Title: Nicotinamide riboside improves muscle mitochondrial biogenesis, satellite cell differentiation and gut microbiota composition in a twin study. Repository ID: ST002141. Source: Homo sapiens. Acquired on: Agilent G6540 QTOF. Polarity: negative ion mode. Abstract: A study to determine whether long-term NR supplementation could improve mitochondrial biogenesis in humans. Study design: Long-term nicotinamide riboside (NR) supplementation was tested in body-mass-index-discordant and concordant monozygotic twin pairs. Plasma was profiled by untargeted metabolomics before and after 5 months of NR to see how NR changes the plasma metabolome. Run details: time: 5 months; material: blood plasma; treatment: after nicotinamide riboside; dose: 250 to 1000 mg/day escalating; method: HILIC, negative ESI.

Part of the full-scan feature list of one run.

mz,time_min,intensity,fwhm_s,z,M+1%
135.030,6.06,1.4e3,2,-,-
374.990,6.19,1.4e3,19,-,-
213.049,6.25,2.2e3,4,-,-
145.062,6.26,3.9e4,3,1,5
313.113,6.26,5.1e3,3,-,-
381.101,6.26,1.4e3,3,-,-
315.042,6.26,1.3e3,6,-,-
281.035,6.27,1.3e3,4,-,-
324.990,6.28,1.3e3,3,-,-
104.035,6.31,1.5e3,3,-,-
187.942,6.31,1.3e3,20,-,-
356.997,6.35,1.3e3,15,-,-
712.996,6.38,2.7e3,13,-,-
343.995,6.40,3.1e4,9,1,16
1037.022,6.41,4.2e3,7,-,-
1036.016,6.41,2.5e3,7,-,-
342.000,6.41,2.4e3,9,-,-
689.004,6.41,2.0e3,8,-,-
1035.015,6.41,1.9e3,7,-,-
691.011,6.43,6.4e3,8,1,39
690.005,6.43,3.4e3,9,-,-
231.932,6.44,3.4e3,24,1,20
1059.003,6.44,1.6e3,13,1,48
366.988,6.47,1.6e3,35,-,-
138.985,6.48,3.6e3,12,-,-
174.088,6.51,1.4e3,2,-,-
215.068,6.69,1.8e3,4,-,-
264.993,6.69,1.6e3,76,-,-
154.062,6.95,6.2e3,5,-,-
173.104,7.11,2.1e3,4,-,-
326.990,7.32,1.3e3,10,-,-
356.994,7.52,1.3e3,35,-,-
354.994,7.52,1.3e3,7,-,-
158.979,7.56,1.9e3,5,-,-
272.959,7.56,1.6e3,3,1,24
347.003,7.65,2.5e3,4,-,-
350.992,7.69,1.4e3,40,-,-
374.990,7.71,1.3e3,10,-,-
194.928,7.92,2.7e4,3,-,-
96.960,7.92,1.0e4,3,-,-
216.910,7.92,2.7e3,4,-,-
174.956,8.11,3.8e3,6,-,-
434.872,8.11,2.7e3,6,-,-
304.914,8.12,3.9e3,6,-,-
264.991,8.19,1.4e3,14,-,-
276.993,9.07,1.4e3,22,-,-
308.998,9.52,1.3e3,56,-,-
356.998,9.61,1.3e3,9,-,-
944.943,10.71,2.0e3,6,1,29
994.940,10.76,2.1e3,6,-,-
661.009,10.95,1.3e3,7,-,-
444.992,10.96,1.4e3,7,-,-
390.998,10.97,1.4e3,15,-,-
376.988,10.97,1.3e3,9,-,-
358.996,11.01,1.8e3,20,-,-
294.985,11.01,1.7e3,16,-,-
338.996,11.03,1.3e3,12,-,-
418.995,11.04,1.3e3,19,-,-
440.998,11.06,1.4e3,14,-,-
598.999,11.07,1.3e3,34,-,-
356.995,11.08,1.6e3,28,-,-
450.993,11.08,1.4e3,27,-,-
492.996,11.08,1.4e3,53,-,-
400.992,11.09,1.4e3,28,-,-
466.997,11.10,1.3e3,34,-,-
318.986,11.11,1.8e3,18,-,-
456.995,11.11,1.4e3,37,-,-
454.998,11.11,1.4e3,9,-,-
350.992,11.12,1.7e3,28,-,-
428.997,11.12,1.4e3,18,-,-
482.994,11.12,1.4e3,20,-,-
460.993,11.13,1.3e3,7,-,-
625.000,11.14,1.3e3,19,-,-
268.988,11.15,1.7e3,26,-,-
390.999,11.15,1.7e3,25,-,-
324.993,11.15,1.7e3,25,-,-
580.997,11.15,1.5e3,32,-,-
372.997,11.15,1.4e3,13,-,-
334.992,11.15,1.3e3,6,-,-
552.997,11.16,1.3e3,46,-,-
344.985,11.17,1.6e3,18,-,-
576.999,11.18,1.4e3,17,-,-
622.997,11.18,1.4e3,53,-,-
418.994,11.19,1.4e3,17,-,-
558.996,11.19,1.3e3,37,-,-
244.988,11.20,2.2e3,79,-,-
384.994,11.20,1.5e3,81,-,-
306.997,11.20,1.4e3,12,-,-
586.999,11.20,1.4e3,25,-,-
500.997,11.20,1.4e3,59,-,-
458.994,11.21,1.6e3,70,-,-
416.998,11.21,1.4e3,31,-,-
518.996,11.22,1.4e3,60,-,-
652.999,11.22,1.3e3,10,1,42
616.999,11.23,1.4e3,23,-,-
228.992,11.23,1.3e3,32,-,-
583.002,11.24,1.4e3,20,-,-
528.996,11.24,1.3e3,12,-,-
422.999,11.25,1.6e3,37,-,-
474.996,11.25,1.3e3,27,-,-
348.993,11.26,1.3e3,9,-,-
396.997,11.26,1.3e3,6,-,-
504.998,11.27,1.9e3,56,-,-
280.985,11.29,1.4e3,27,-,-
396.993,11.29,1.4e3,32,-,-
444.991,11.30,1.4e3,20,-,-
376.989,11.32,1.7e3,34,-,-
428.999,11.32,1.4e3,6,-,-
318.985,11.33,1.8e3,10,-,-
472.998,11.33,1.7e3,61,-,-
480.996,11.33,1.6e3,38,-,-
388.998,11.34,1.4e3,6,-,-
538.997,11.34,1.3e3,45,-,-
344.991,11.34,1.3e3,6,-,-
564.998,11.35,1.5e3,11,-,-
464.997,11.35,1.4e3,36,-,-
605.000,11.36,1.5e3,78,-,-
516.998,11.36,1.4e3,55,-,-
332.997,11.36,1.3e3,61,-,-
322.998,11.37,1.4e3,7,-,-
368.992,11.39,1.4e3,24,-,-
566.998,11.40,1.6e3,44,-,-
448.996,11.40,1.4e3,20,-,-
524.998,11.40,1.4e3,19,-,-
340.998,11.40,1.4e3,26,-,-
342.990,11.41,1.5e3,4,-,-
474.996,11.41,1.3e3,10,-,-
394.989,11.42,1.3e3,42,-,-
410.994,11.42,1.3e3,42,-,-
308.998,11.43,1.8e3,46,-,-
508.994,11.43,1.5e3,16,-,-
484.997,11.43,1.3e3,35,-,-
614.998,11.44,1.4e3,20,-,-
379.000,11.44,1.3e3,4,-,-
386.997,11.45,1.4e3,15,-,-
522.998,11.47,1.6e3,62,-,-
432.993,11.48,1.4e3,4,-,-
600.993,11.48,1.3e3,4,-,-
681.001,11.49,1.4e3,51,-,-
420.996,11.49,1.4e3,62,-,-
296.997,11.50,1.4e3,42,-,-
404.996,11.50,1.3e3,41,-,-
643.000,11.50,1.3e3,46,-,-
418.994,11.52,1.7e3,44,-,-
540.995,11.52,1.4e3,86,-,-
392.990,11.52,1.4e3,13,-,-
530.999,11.53,1.3e3,41,-,-
424.992,11.54,1.4e3,36,-,-
526.996,11.57,1.4e3,28,-,-
390.998,11.58,1.9e3,17,-,-
613.006,11.58,1.3e3,5,-,-
436.996,11.60,1.4e3,17,-,-
280.990,11.60,1.3e3,9,-,-
581.000,11.62,1.6e3,27,-,-
482.997,11.62,1.5e3,33,-,-
388.988,11.62,1.3e3,5,-,-
584.999,11.63,1.3e3,47,-,-
412.991,11.64,1.3e3,4,-,-
324.993,11.65,1.6e3,45,-,-
368.991,11.65,1.6e3,28,-,-
615.001,11.65,1.3e3,11,1,40
588.997,11.67,1.5e3,54,-,-
470.998,11.67,1.3e3,9,-,-
338.995,11.68,1.6e3,16,-,-
565.001,11.69,1.5e3,12,-,-
367.000,11.69,1.3e3,11,-,-
322.993,11.69,1.3e3,10,-,-
376.992,11.70,1.9e3,8,-,-
378.995,11.71,1.4e3,46,-,-
502.995,11.71,1.4e3,42,-,-
454.998,11.72,1.5e3,48,-,-
480.998,11.72,1.4e3,7,-,-
318.988,11.73,1.6e3,30,-,-
663.001,11.73,1.4e3,40,-,-
506.995,11.73,1.3e3,26,-,-
598.995,11.73,1.3e3,19,-,-
545.002,11.73,1.3e3,17,-,-
294.986,11.74,1.9e3,70,-,-
322.996,11.75,1.5e3,9,-,-
719.003,11.75,1.3e3,37,-,-
326.991,11.76,2.2e3,70,-,-
300.993,11.76,1.7e3,62,-,-
536.994,11.76,1.3e3,4,-,-
376.989,11.77,1.7e3,13,-,-
625.001,11.77,1.3e3,32,-,-
336.992,11.78,1.5e3,21,-,-
653.000,11.78,1.3e3,64,-,-
488.996,11.79,1.4e3,56,-,-
366.991,11.79,1.4e3,4,-,-
470.999,11.80,1.7e3,11,-,-
392.990,11.82,1.4e3,45,-,-
570.997,11.82,1.4e3,72,-,-
341.002,11.85,1.4e3,10,-,-
450.995,11.86,1.8e3,44,-,-
423.000,11.86,1.5e3,10,-,-
468.996,11.86,1.3e3,29,-,-
436.999,11.86,1.3e3,7,-,-
438.996,11.87,1.5e3,75,-,-
394.985,11.87,1.3e3,7,-,-
470.994,11.88,1.5e3,16,-,-
675.006,11.88,1.4e3,23,-,-
332.997,11.88,1.4e3,34,-,-
414.997,11.90,1.4e3,15,-,-
550.991,11.90,1.3e3,9,-,-
506.995,11.92,1.4e3,7,-,-
396.993,11.93,1.5e3,53,-,-
614.998,11.93,1.4e3,23,-,-
510.998,11.93,1.4e3,21,-,-
679.002,11.94,1.5e3,51,-,-
547.002,11.94,1.4e3,4,-,-
434.996,11.95,1.5e3,73,-,-
551.000,11.95,1.3e3,22,-,-
378.997,11.96,1.3e3,15,-,-
300.994,11.97,1.6e3,7,-,-
482.993,11.98,1.4e3,17,-,-
376.991,11.99,1.7e3,17,-,-
416.999,11.99,1.6e3,36,-,-
388.997,11.99,1.5e3,25,-,-
432.995,12.00,1.8e3,20,-,-
340.999,12.00,1.3e3,4,-,-
380.995,12.01,1.4e3,18,-,-
400.993,12.01,1.4e3,15,-,-
344.989,12.01,1.4e3,11,-,-
450.992,12.01,1.4e3,10,-,-
488.997,12.01,1.3e3,28,-,-
484.998,12.01,1.3e3,22,-,-
522.999,12.03,1.4e3,22,-,-
256.989,12.04,1.6e3,26,-,-
368.986,12.05,1.5e3,13,-,-
518.998,12.06,1.3e3,13,-,-
580.994,12.08,1.5e3,14,-,-
547.003,12.09,1.4e3,7,-,-
465.001,12.12,1.3e3,5,-,-
342.990,12.13,1.3e3,24,-,-
336.989,12.15,1.3e3,8,-,-
452.996,12.16,1.5e3,78,-,-
340.996,12.16,1.4e3,6,-,-
516.999,12.16,1.4e3,14,-,-
414.993,12.16,1.4e3,13,-,-
561.006,12.16,1.3e3,6,-,-
324.993,12.18,1.5e3,21,-,-
546.996,12.18,1.3e3,12,-,-
306.996,12.20,1.5e3,25,-,-
386.993,12.20,1.4e3,33,-,-
643.003,12.21,1.3e3,28,-,-
524.998,12.21,1.3e3,33,-,-
378.994,12.22,1.4e3,16,-,-
454.999,12.22,1.4e3,26,-,-
374.991,12.23,2.1e3,78,-,-
338.995,12.24,1.4e3,23,-,-
376.989,12.27,1.5e3,6,-,-
294.989,12.28,1.7e3,7,-,-
444.997,12.30,1.3e3,15,-,-
450.994,12.32,1.4e3,13,-,-
292.988,12.33,1.5e3,12,-,-
318.993,12.34,1.5e3,8,-,-
474.997,12.35,1.4e3,18,-,-
320.998,12.39,1.4e3,9,-,-
